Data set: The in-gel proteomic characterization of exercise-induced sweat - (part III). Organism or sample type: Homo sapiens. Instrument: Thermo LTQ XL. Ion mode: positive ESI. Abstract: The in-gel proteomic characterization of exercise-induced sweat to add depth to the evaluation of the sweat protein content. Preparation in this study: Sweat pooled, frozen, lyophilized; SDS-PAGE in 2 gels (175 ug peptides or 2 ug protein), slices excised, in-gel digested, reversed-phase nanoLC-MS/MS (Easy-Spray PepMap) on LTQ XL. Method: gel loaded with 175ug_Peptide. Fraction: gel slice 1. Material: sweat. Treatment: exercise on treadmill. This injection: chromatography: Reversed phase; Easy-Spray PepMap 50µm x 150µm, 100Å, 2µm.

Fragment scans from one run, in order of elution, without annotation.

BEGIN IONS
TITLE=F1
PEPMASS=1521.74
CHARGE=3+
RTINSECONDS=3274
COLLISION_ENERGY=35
1171.36 40
1330.40 27
1391.54 36
1400.45 54
1405.64 27
1444.85 39
1451.44 25
1456.09 36
1463.28 47
1473.65 100
1474.55 26
1475.29 34
1483.35 23
1485.76 26
1490.39 46
1494.45 23
1497.90 24
1577.97 38
1614.53 39
1616.05 86
1684.28 47
1694.35 31
1746.99 25
1774.65 40
1782.21 29
1804.91 43
1941.77 28
1974.80 24
END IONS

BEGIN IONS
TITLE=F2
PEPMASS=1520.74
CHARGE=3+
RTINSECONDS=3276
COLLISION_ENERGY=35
785.37 35
1188.02 41
1273.34 31
1283.67 31
1310.22 31
1349.59 30
1352.94 39
1405.59 30
1436.33 61
1438.21 53
1441.14 42
1456.80 27
1464.81 27
1471.94 43
1473.01 100
1484.36 92
1493.34 69
1501.00 66
1502.65 65
1526.09 75
1530.00 34
1565.50 58
1627.97 25
1632.24 55
1904.33 36
1916.02 60
1925.60 97
1962.39 24
END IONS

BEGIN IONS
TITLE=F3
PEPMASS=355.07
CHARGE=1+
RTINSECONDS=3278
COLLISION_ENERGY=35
201.19 3
225.61 3
255.11 4
266.94 100
281.04 4
284.23 3
285.02 10
291.09 5
308.17 3
309.09 3
310.07 3
311.16 11
313.78 8
319.16 8
326.34 3
327.21 8
334.97 8
336.32 15
337.07 69
338.07 8
339.13 4
354.90 5
END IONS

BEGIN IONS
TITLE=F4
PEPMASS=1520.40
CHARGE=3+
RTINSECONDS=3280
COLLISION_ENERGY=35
866.27 22
978.44 30
1171.20 38
1330.75 24
1366.01 19
1391.66 23
1426.83 19
1444.92 40
1464.57 31
1473.44 100
1485.64 26
1495.41 32
1497.55 23
1499.92 39
1502.54 63
1565.31 47
1565.97 40
1596.87 22
1616.25 51
1684.73 42
1686.94 37
1719.71 53
1733.05 52
1778.00 21
1848.11 20
1890.80 27
1977.31 21
1988.73 23
END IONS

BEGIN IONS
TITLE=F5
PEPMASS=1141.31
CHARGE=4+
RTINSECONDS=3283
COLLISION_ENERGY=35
665.72 32
752.57 48
753.51 22
939.02 21
967.23 21
978.67 25
984.64 20
1033.13 28
1094.90 29
1096.55 21
1098.15 20
1100.84 100
1112.66 20
1115.07 20
1120.65 25
1122.32 56
1123.13 59
1124.26 30
1205.89 25
1219.32 20
1249.19 29
1269.87 20
1270.65 36
1294.25 20
1323.30 22
1330.24 26
1352.76 23
1526.00 20
END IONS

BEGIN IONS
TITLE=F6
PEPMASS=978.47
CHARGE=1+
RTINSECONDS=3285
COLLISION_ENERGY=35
403.24 5
841.91 4
863.93 4
897.09 6
914.53 100
918.61 3
924.03 3
931.66 8
933.62 5
941.83 11
950.79 3
957.96 9
959.41 9
960.42 17
961.58 5
END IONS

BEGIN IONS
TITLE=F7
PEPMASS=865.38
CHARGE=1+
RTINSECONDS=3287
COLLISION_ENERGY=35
403.31 7
728.76 7
729.43 4
732.82 4
750.76 13
784.68 5
790.21 3
801.47 100
802.67 5
805.00 6
805.90 8
819.04 7
820.64 7
821.61 3
826.91 7
828.69 18
829.46 13
834.80 3
835.99 4
836.63 6
837.41 8
844.96 12
846.07 9
846.75 37
847.56 33
END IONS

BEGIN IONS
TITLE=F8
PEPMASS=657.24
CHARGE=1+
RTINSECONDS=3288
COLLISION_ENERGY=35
274.30 7
291.59 5
366.08 9
497.10 4
521.21 9
542.82 10
562.75 14
569.25 4
583.71 4
594.08 4
594.89 4
596.88 6
597.89 8
599.24 5
600.72 4
610.59 6
612.47 14
613.30 9
614.17 5
619.21 8
620.88 28
628.50 8
636.73 10
637.62 13
638.23 8
638.94 100
639.97 18
648.26 5
END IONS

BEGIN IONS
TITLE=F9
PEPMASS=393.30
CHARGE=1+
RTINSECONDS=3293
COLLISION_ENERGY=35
281.09 4
293.29 3
296.75 3
299.01 5
305.07 4
308.19 4
319.17 4
320.96 6
321.77 4
333.34 6
335.10 7
347.20 16
348.87 10
350.17 4
351.03 7
351.93 14
357.06 9
364.15 3
365.04 10
365.99 4
373.04 10
374.31 14
374.98 100
376.00 29
392.99 11
END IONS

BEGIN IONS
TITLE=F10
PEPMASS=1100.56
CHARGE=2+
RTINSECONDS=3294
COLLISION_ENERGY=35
829.81 28
960.24 17
964.05 17
985.84 21
1005.55 16
1011.70 18
1036.64 35
1041.16 20
1053.01 27
1053.84 35
1055.71 22
1062.23 19
1063.98 85
1067.20 22
1073.58 19
1076.07 16
1077.93 30
1080.58 35
1081.59 73
1082.34 100
1086.51 16
1140.64 26
1303.75 20
1352.87 27
1378.72 24
1415.35 18
1538.83 19
1924.47 20
END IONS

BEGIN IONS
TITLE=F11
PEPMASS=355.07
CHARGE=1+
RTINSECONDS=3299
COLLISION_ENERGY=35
241.35 3
253.19 3
267.07 100
281.16 3
284.91 14
291.08 4
308.18 5
309.10 7
310.27 6
311.14 7
312.40 5
313.26 4
313.96 6
319.00 6
326.50 5
327.16 6
334.92 6
336.27 28
337.01 55
337.98 8
339.28 6
354.76 3
END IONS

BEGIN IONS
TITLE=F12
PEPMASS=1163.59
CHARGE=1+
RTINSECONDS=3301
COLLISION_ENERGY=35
537.29 24
555.18 30
801.51 31
866.41 23
907.04 30
930.33 21
1017.91 19
1027.16 24
1027.91 22
1049.59 18
1058.86 28
1062.81 29
1076.40 22
1096.74 19
1100.55 20
1105.73 27
1113.89 54
1115.22 45
1116.87 67
1126.82 79
1127.81 18
1132.53 21
1134.62 25
1138.44 36
1142.80 45
1143.80 21
1144.86 100
1145.74 46
END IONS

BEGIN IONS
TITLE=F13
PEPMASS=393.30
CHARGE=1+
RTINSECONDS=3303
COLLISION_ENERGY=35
281.17 3
299.10 4
305.10 4
321.07 3
333.19 5
337.12 3
347.21 16
348.49 6
349.16 6
350.03 6
351.33 7
351.99 6
357.10 13
365.00 11
366.12 3
373.02 10
374.92 100
375.90 18
393.00 8
END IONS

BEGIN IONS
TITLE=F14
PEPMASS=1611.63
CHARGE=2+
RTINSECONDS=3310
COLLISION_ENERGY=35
480.33 45
606.75 16
1094.54 29
1113.56 70
1175.91 55
1266.06 50
1273.40 21
1322.61 23
1362.79 47
1428.93 55
1454.84 18
1468.76 37
1530.65 29
1553.13 21
1554.78 35
1564.12 18
1566.83 29
1568.58 72
1569.45 76
1574.94 24
1578.18 25
1578.79 47
1589.14 45
1592.76 91
1640.97 18
1845.24 21
1964.82 100
1969.45 27
END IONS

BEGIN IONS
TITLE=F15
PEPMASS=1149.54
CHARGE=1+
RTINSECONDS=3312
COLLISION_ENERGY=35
409.29 16
797.41 11
889.17 13
937.89 26
939.20 14
1014.10 14
1034.22 13
1034.91 26
1055.16 32
1056.71 15
1057.58 12
1059.62 12
1085.25 11
1088.66 18
1094.89 20
1096.82 16
1104.72 22
1109.05 12
1110.69 24
1111.63 15
1112.73 22
1113.38 12
1118.25 13
1128.42 23
1130.78 100
1131.88 87
1132.92 24
1137.34 13
END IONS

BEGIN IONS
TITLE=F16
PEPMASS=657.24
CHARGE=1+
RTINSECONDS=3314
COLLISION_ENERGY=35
204.10 6
292.01 7
366.23 14
521.50 7
542.80 14
553.28 5
562.78 11
565.14 4
576.99 4
583.31 7
597.71 14
598.95 7
611.14 11
612.09 8
613.09 20
614.26 7
615.50 6
619.03 9
620.31 4
621.04 23
626.64 5
628.52 5
629.54 6
637.04 22
638.38 39
639.10 100
640.21 7
657.20 6
END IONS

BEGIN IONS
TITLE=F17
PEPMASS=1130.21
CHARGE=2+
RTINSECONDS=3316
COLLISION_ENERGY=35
715.03 18
904.78 12
994.19 15
1042.38 18
1048.82 16
1054.72 14
1070.12 13
1093.61 46
1099.76 17
1110.13 25
1111.51 100
1112.50 43
1113.77 16
1174.70 20
1190.13 13
1229.33 11
1230.66 18
1234.58 27
1261.21 51
1277.00 13
1279.95 14
1302.54 15
1341.30 12
1347.48 11
1426.05 15
1438.10 21
1559.28 12
1631.01 13
END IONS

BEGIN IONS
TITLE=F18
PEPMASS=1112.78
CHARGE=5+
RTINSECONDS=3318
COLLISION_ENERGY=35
971.75 19
976.01 17
997.98 27
1009.00 29
1018.50 17
1020.90 24
1045.52 36
1046.88 19
1051.86 17
1052.80 18
1060.89 35
1068.31 41
1075.97 36
1085.25 30
1092.27 18
1093.92 100
1094.86 31
1096.58 18
1171.57 34
1196.04 30
1209.25 19
1224.13 48
1230.83 20
1253.42 19
1277.59 20
1281.33 33
1331.56 17
1439.03 25
END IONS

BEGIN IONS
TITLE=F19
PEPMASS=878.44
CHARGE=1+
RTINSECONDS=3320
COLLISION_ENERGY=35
647.39 7
741.25 7
742.02 8
761.21 7
763.77 23
765.24 30
779.07 7
783.90 6
793.01 9
815.34 11
816.27 6
818.65 10
819.29 9
831.57 17
832.43 12
833.41 16
834.09 12
834.89 7
839.98 7
841.39 11
842.12 28
843.35 8
850.59 24
857.92 21
858.91 18
859.87 100
860.64 78
861.59 43
END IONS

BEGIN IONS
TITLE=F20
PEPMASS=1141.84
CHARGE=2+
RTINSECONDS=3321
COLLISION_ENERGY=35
620.15 11
985.35 10
995.54 10
1026.82 14
1027.80 10
1060.94 19
1063.36 13
1084.15 16
1087.42 14
1092.09 10
1094.91 14
1101.30 100
1102.57 10
1104.16 16
1105.12 29
1113.48 15
1120.76 15
1122.81 26
1123.71 46
1126.55 10
1202.72 11
1220.58 11
1239.41 45
1244.79 13
1254.82 12
1257.66 20
1261.29 11
1352.84 11
END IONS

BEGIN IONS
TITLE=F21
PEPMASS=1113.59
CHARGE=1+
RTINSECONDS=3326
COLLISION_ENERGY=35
758.32 13
779.71 17
871.71 12
959.50 37
973.26 13
976.97 27
981.55 12
991.44 15
998.63 21
1024.61 17
1027.66 14
1036.43 13
1041.65 16
1050.15 16
1052.76 16
1053.85 36
1054.78 19
1066.52 26
1068.82 14
1069.61 21
1075.48 15
1076.39 30
1085.47 13
1093.17 31
1094.60 100
1095.41 36
1096.63 21
1100.15 34
END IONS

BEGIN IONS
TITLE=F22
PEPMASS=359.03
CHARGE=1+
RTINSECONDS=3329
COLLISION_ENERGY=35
211.91 6
232.11 3
270.22 4
287.49 4
296.90 4
298.40 4
299.16 3
313.28 5
314.46 9
315.12 9
317.15 6
318.01 9
320.94 3
323.15 11
324.01 3
327.15 6
330.14 4
331.09 7
338.21 4
339.10 10
340.47 37
341.07 100
342.09 12
358.95 5
END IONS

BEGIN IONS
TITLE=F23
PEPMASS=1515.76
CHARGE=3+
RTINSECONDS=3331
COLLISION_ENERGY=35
807.99 28
962.56 34
1007.47 28
1122.68 41
1163.14 48
1330.15 61
1341.38 98
1346.99 31
1415.50 80
1451.73 28
1462.97 55
1465.53 100
1483.55 69
1484.55 79
1487.69 33
1494.77 63
1497.19 83
1557.16 44
1580.06 31
1590.91 32
1607.32 39
1609.12 78
1614.14 33
1634.63 48
1643.31 29
1666.10 51
1848.31 37
1905.74 31
END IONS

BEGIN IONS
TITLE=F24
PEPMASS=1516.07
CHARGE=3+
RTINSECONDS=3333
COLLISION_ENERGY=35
1032.92 34
1111.76 27
1119.42 36
1199.37 40
1217.32 28
1284.25 31
1319.66 45
1329.35 33
1340.29 57
1359.50 34
1396.90 32
1439.20 54
1458.54 45
1465.35 84
1466.08 37
1470.20 32
1475.37 27
1492.64 30
1497.02 72
1497.88 47
1657.55 42
1744.77 46
1791.34 100
1795.85 85
1852.28 79
1861.85 34
1872.11 47
1980.63 29
END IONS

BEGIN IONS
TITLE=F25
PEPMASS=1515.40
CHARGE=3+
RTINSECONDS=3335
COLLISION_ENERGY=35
1395.36 28
1401.02 33
1427.77 64
1465.35 100
1470.42 44
1479.57 54
1484.76 38
1491.77 33
1492.42 35
1493.28 59
1497.42 44
1522.43 30
1557.68 50
1598.66 41
1607.86 81
1614.58 28
1615.96 51
1619.43 57
1645.27 30
1664.94 37
1700.97 28
1762.48 57
1791.99 40
1795.74 37
1847.90 49
1904.45 61
1905.93 31
1924.90 43
END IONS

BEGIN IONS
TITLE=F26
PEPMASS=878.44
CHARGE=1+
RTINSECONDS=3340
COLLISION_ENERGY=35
664.36 6
674.39 7
741.98 10
748.29 10
761.45 7
763.39 9
764.08 22
765.30 34
779.40 8
784.08 7
789.87 9
814.46 12
815.53 7
816.45 8
818.83 11
831.68 14
832.50 18
833.52 16
834.58 11
839.89 9
841.92 21
842.75 20
850.57 30
857.90 26
859.04 14
859.79 100
860.50 71
861.42 55
END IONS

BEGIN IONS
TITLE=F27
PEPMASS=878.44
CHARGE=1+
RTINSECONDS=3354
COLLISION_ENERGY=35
551.33 8
664.43 10
692.29 10
741.72 8
744.31 9
752.33 9
761.05 8
763.95 29
765.10 23
765.80 11
778.84 10
779.48 10
784.43 8
789.77 10
818.85 22
832.12 16
833.48 23
834.63 17
839.95 8
841.33 12
842.20 25
849.43 9
850.50 37
858.05 29
859.73 73
860.58 100
861.51 46
863.18 8
END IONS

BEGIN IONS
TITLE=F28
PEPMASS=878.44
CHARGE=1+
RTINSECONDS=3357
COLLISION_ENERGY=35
551.25 8
650.35 8
664.25 10
743.14 8
750.40 9
763.81 40
765.19 23
784.10 15
789.78 10
813.44 10
814.43 13
818.73 31
820.06 11
831.90 38
833.15 16
834.13 17
840.03 13
841.54 15
842.16 38
843.00 16
849.82 18
850.58 28
856.05 8
857.97 31
859.18 32
859.80 93
860.47 100
861.48 76
END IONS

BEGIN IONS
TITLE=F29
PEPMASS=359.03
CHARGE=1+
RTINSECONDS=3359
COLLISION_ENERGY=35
225.90 4
226.96 3
228.96 3
243.93 3
271.06 4
299.21 4
300.60 4
303.18 5
313.31 5
314.19 7
315.06 14
317.08 4
317.92 7
323.11 9
327.03 5
330.49 10
331.35 6
338.91 15
340.39 38
341.08 100
342.24 9
343.12 5
358.81 8
END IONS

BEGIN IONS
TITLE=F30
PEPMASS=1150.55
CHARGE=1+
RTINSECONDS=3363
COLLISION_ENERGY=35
374.32 6
409.30 8
479.38 7
567.11 6
666.53 10
734.05 7
740.17 8
773.44 12
798.61 7
814.80 11
931.28 10
942.10 11
1006.67 7
1036.18 9
1082.57 8
1088.53 11
1091.51 8
1104.04 7
1108.63 13
1111.68 8
1113.91 18
1114.83 26
1122.39 9
1129.30 34
1129.99 14
1131.35 52
1132.29 100
1133.62 19
END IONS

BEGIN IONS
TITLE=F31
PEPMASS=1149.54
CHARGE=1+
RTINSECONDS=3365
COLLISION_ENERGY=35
409.24 23
420.29 16
449.22 16
524.79 11
658.49 12
700.36 12
730.24 13
766.66 12
845.17 18
872.80 14
957.56 12
1033.19 12
1034.98 13
1085.97 13
1089.62 20
1095.31 33
1102.91 20
1104.97 19
1105.99 16
1111.27 23
1112.74 45
1115.59 12
1119.08 14
1128.03 15
1129.05 16
1130.72 80
1131.56 60
1132.75 100
END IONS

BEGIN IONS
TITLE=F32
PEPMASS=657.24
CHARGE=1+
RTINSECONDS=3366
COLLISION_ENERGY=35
274.30 5
292.14 4
366.24 12
495.15 5
521.23 6
538.89 4
542.90 12
557.28 5
561.27 5
562.93 11
564.93 5
594.48 5
596.34 4
597.59 10
603.45 6
611.16 6
612.04 6
613.11 11
619.09 5
620.46 13
621.18 23
628.68 9
629.46 5
636.55 13
637.19 14
638.30 28
639.11 100
640.45 8
END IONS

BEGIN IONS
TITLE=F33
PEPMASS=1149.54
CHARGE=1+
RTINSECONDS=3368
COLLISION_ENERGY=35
409.40 20
411.27 8
609.96 8
696.25 9
701.41 13
723.41 10
740.96 8
814.48 16
885.94 10
961.65 10
1025.18 8
1035.99 17
1073.59 8
1089.12 7
1100.11 10
1103.77 15
1105.76 20
1109.76 10
1114.01 28
1114.98 20
1115.70 8
1118.17 12
1122.10 9
1122.97 8
1129.61 11
1131.74 48
1132.58 100
1133.50 30
END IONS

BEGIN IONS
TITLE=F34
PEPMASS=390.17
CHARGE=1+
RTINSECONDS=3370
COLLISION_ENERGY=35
120.13 35
233.13 4
242.98 6
244.17 5
261.18 5
295.97 9
297.00 5
318.12 5
329.98 5
331.02 4
334.04 5
344.07 6
345.19 8
346.04 10
347.12 7
348.88 28
352.04 4
353.33 11
354.05 7
355.19 5
361.28 13
362.22 11
363.23 6
369.60 4
370.42 9
371.28 48
372.02 100
373.03 27
END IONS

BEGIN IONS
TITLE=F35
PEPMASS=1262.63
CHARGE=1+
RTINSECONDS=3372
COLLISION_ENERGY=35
459.10 12
660.55 14
705.40 15
777.61 14
844.85 13
917.16 14
957.12 13
1088.41 12
1092.59 23
1116.01 14
1117.97 16
1125.97 12
1139.08 13
1157.36 24
1197.40 12
1198.39 15
1200.11 20
1204.05 23
1215.71 18
1223.42 18
1224.96 21
1226.22 52
1234.74 23
1239.93 31
1243.63 74
1244.52 100
1245.89 41
1247.84 23
END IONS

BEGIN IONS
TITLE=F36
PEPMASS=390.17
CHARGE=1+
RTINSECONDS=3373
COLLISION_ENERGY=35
120.06 31
243.12 6
261.16 7
274.52 4
296.11 4
318.12 6
319.14 4
329.21 4
330.10 5
331.15 6
332.19 5
336.40 4
343.80 6
345.03 11
346.17 10
348.25 7
349.12 25
351.47 4
353.31 11
354.19 8
361.11 8
361.91 18
363.04 9
370.15 8
371.06 14
371.97 100
373.01 24
389.95 8
END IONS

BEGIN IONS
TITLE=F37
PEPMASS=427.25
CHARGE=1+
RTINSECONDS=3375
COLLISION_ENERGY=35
311.02 6
314.33 3
325.17 3
332.99 13
333.85 4
339.01 4
341.10 4
347.06 5
353.27 4
355.01 6
357.15 4
363.35 4
367.07 7
369.16 4
380.66 5
382.97 16
384.09 7
385.70 13
386.88 3
391.09 19
396.79 3
397.79 3
399.06 10
406.86 6
408.52 35
409.24 100
410.12 17
426.90 8
END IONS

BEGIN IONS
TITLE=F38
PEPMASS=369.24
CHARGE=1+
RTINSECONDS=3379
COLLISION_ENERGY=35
209.18 3
243.17 3
259.17 6
275.09 3
281.18 7
291.26 4
293.32 4
309.15 3
311.08 3
315.13 7
323.26 5
325.09 4
327.83 8
333.18 22
341.19 8
349.02 3
350.60 13
351.27 100
352.17 4
368.90 3
END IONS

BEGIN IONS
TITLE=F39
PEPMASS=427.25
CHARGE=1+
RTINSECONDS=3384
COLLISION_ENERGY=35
297.10 3
299.13 5
313.08 3
329.07 3
333.03 7
341.02 7
354.55 4
357.08 4
364.14 4
365.22 4
367.22 4
368.23 3
369.08 8
371.02 5
381.18 10
383.13 15
384.17 3
385.19 4
386.04 7
389.17 6
391.04 24
399.10 8
406.97 10
408.43 33
409.23 100
410.17 7
426.93 11
END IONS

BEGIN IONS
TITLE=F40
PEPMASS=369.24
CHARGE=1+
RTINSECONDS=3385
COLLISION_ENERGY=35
243.14 4
259.20 3
275.08 5
281.15 6
295.17 5
309.17 4
315.15 5
323.19 6
325.08 4
328.06 7
332.76 4
333.40 13
341.10 5
349.02 6
350.47 11
351.19 100
352.14 6
END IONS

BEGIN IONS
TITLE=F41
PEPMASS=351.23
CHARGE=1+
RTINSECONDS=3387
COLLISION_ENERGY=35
156.92 3
197.25 4
209.19 6
221.04 4
223.23 4
225.22 5
227.11 4
237.07 3
239.15 3
241.03 4
251.13 4
263.18 4
265.03 5
275.17 7
280.63 3
281.34 4
291.31 7
293.21 5
305.21 7
307.22 7
309.22 5
309.91 5
315.06 12
323.07 8
331.02 5
333.08 100
334.07 5
END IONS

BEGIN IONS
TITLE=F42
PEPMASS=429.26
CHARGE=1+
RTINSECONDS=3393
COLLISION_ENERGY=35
297.11 4
300.05 3
315.28 4
334.98 9
340.98 45
358.72 8
373.25 4
374.93 5
383.20 9
384.15 6
385.15 12
387.17 4
388.02 6
391.07 5
392.34 4
393.01 9
393.75 6
400.99 6
402.28 6
406.37 3
408.32 3
409.09 8
410.38 48
411.23 100
412.16 8
419.41 5
429.23 3
END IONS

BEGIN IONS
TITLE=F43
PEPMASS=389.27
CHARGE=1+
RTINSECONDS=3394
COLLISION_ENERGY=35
271.18 15
317.28 8
335.27 33
353.22 100
370.56 13
371.25 93
372.16 3
END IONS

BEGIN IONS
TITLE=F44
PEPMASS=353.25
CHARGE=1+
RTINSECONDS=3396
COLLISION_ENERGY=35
197.08 5
211.11 4
225.14 5
235.22 5
239.14 5
243.14 5
245.21 5
252.32 5
253.12 15
271.25 42
285.15 6
293.21 4
297.23 6
307.23 4
317.24 36
335.17 100
END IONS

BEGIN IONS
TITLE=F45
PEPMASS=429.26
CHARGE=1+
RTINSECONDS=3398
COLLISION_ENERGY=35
334.97 5
341.07 30
345.27 4
357.31 4
358.70 4
367.16 3
369.25 5
371.21 4
371.91 3
383.54 5
384.26 4
385.24 10
387.96 3
392.31 7
393.24 9
399.09 3
400.28 3
401.28 4
408.75 11
410.16 39
411.22 100
412.19 9
414.14 3
429.07 7
END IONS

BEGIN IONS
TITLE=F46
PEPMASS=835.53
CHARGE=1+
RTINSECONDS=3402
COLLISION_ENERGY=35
429.24 100
721.06 5
798.73 3
799.54 5
815.25 5
816.75 11
817.48 17
END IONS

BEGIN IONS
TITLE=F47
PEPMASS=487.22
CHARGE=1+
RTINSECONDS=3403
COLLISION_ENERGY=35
449.20 3
451.21 100
467.21 4
468.34 5
469.15 15
END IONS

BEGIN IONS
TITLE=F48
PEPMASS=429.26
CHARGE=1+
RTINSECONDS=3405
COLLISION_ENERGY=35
315.08 4
334.81 6
341.05 37
343.25 4
358.33 4
369.29 3
370.15 3
371.32 4
382.12 3
383.28 4
384.33 5
385.16 7
386.21 3
387.12 3
393.09 10
401.20 7
408.82 10
410.85 100
412.05 4
428.89 4
END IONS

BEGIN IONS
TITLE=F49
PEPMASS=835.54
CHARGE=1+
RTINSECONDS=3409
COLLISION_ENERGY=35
410.90 6
429.21 100
698.90 8
699.70 4
720.98 24
721.95 5
739.24 4
746.98 4
772.60 4
773.49 4
775.22 8
777.08 4
779.03 4
781.03 4
781.99 3
788.75 11
789.74 7
791.31 6
797.16 16
798.54 7
799.28 26
807.28 3
815.05 22
816.57 33
817.20 29
817.89 34
END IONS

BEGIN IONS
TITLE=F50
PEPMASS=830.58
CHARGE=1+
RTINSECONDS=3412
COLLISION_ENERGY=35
600.74 6
679.54 6
715.97 18
717.21 8
725.42 6
741.82 6
745.18 7
750.50 8
755.01 7
766.98 8
768.75 6
770.89 15
774.85 7
775.98 14
783.53 11
784.44 13
785.40 11
786.19 20
792.10 13
793.17 10
794.12 77
794.92 11
799.16 8
806.97 7
810.11 28
811.30 43
812.04 100
813.04 75
END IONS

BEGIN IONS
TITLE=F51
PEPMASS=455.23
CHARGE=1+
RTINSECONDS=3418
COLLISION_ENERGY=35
211.08 22
267.22 24
285.07 7
309.25 4
327.14 4
361.01 4
395.45 6
396.90 4
397.96 3
399.05 5
408.41 3
409.13 13
410.08 7
411.08 12
412.23 4
413.60 3
414.25 4
416.35 3
417.96 8
419.12 11
420.50 4
426.47 5
427.22 9
432.40 4
435.03 13
437.06 100
438.26 9
455.03 6
END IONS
